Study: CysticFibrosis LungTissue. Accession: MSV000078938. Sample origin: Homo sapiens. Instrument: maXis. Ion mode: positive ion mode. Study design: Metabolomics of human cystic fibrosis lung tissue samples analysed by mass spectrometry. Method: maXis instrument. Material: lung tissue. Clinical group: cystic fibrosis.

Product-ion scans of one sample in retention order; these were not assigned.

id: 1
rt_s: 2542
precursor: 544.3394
msms:
  104.106: 293
  146.980: 106
  339.294: 130
  441.240: 88
  442.246: 78
  483.187: 109
  485.260: 445
  486.268: 148
  487.288: 82
  498.500: 110
  499.486: 79
  541.332: 208
  541.826: 138
  544.334: 999

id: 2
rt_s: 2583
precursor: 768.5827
msms:
  125.002: 120
  146.982: 62
  184.074: 999
  185.080: 178
  339.294: 119
  614.730: 74
  625.513: 171
  625.751: 109
  626.532: 56
  626.548: 84
  716.033: 74
  766.551: 134
  766.607: 100
  768.582: 128

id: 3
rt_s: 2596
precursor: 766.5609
msms:
  123.077: 62
  125.006: 113
  145.098: 62
  146.981: 86
  184.074: 999
  185.083: 109
  247.234: 57
  340.286: 68
  361.272: 55
  388.754: 55
  561.495: 67
  567.730: 55
  623.499: 79
  625.541: 78

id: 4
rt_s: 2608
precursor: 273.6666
msms:
  124.998: 595
  136.931: 880
  154.935: 856
  162.942: 820
  180.953: 701
  184.074: 999
  186.912: 583
  192.891: 714
  210.974: 666
  212.924: 595
  222.929: 690
  226.209: 738
  232.930: 987
  252.128: 654

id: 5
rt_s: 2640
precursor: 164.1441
msms:
  88.955: 58
  120.078: 135
  121.088: 51
  122.094: 53
  134.096: 287
  135.105: 381
  136.105: 63
  136.937: 61
  143.091: 61
  148.115: 88
  149.119: 481
  150.124: 92
  154.955: 60
  164.144: 999

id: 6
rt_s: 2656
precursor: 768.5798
msms:
  121.104: 40
  138.005: 54
  146.975: 92
  184.072: 999
  185.076: 94
  189.156: 48
  265.243: 43
  280.277: 81
  339.286: 57
  564.542: 58
  625.527: 137
  626.537: 52
  764.561: 45
  766.560: 129

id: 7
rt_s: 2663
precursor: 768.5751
msms:
  86.988: 59
  109.104: 56
  161.136: 59
  184.074: 999
  185.075: 49
  339.289: 44
  569.001: 55
  625.504: 88
  625.533: 120
  626.499: 82
  626.559: 68
  764.547: 68
  766.560: 126
  768.585: 288

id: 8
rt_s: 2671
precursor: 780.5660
msms:
  146.984: 140
  184.074: 999
  207.997: 97
  465.227: 55
  575.510: 53
  597.458: 68
  599.501: 94
  693.639: 90
  756.513: 92
  780.576: 230

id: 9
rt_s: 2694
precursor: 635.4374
msms:
  168.065: 71
  203.018: 67
  633.149: 82
  633.855: 52
  635.432: 999

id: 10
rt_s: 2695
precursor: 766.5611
msms:
  95.086: 41
  129.063: 54
  146.980: 44
  184.074: 999
  337.257: 54
  339.294: 94
  514.458: 89
  526.332: 54
  578.533: 66
  625.511: 124
  628.530: 48
  736.411: 58
  764.538: 42
  766.564: 167

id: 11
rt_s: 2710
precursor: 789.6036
msms:
  125.002: 61
  184.074: 999
  185.079: 190
  186.083: 66
  410.235: 54
  524.358: 48
  622.310: 53
  678.753: 40
  785.610: 118
  786.479: 52
  786.591: 160
  787.594: 169
  787.607: 96
  787.687: 62

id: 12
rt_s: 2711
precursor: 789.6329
msms:
  125.001: 79
  139.004: 68
  184.073: 999
  185.078: 225
  185.107: 62
  356.115: 68
  462.239: 68
  603.516: 47
  607.495: 52
  785.488: 45
  785.582: 127
  786.533: 47
  786.606: 171
  787.601: 138
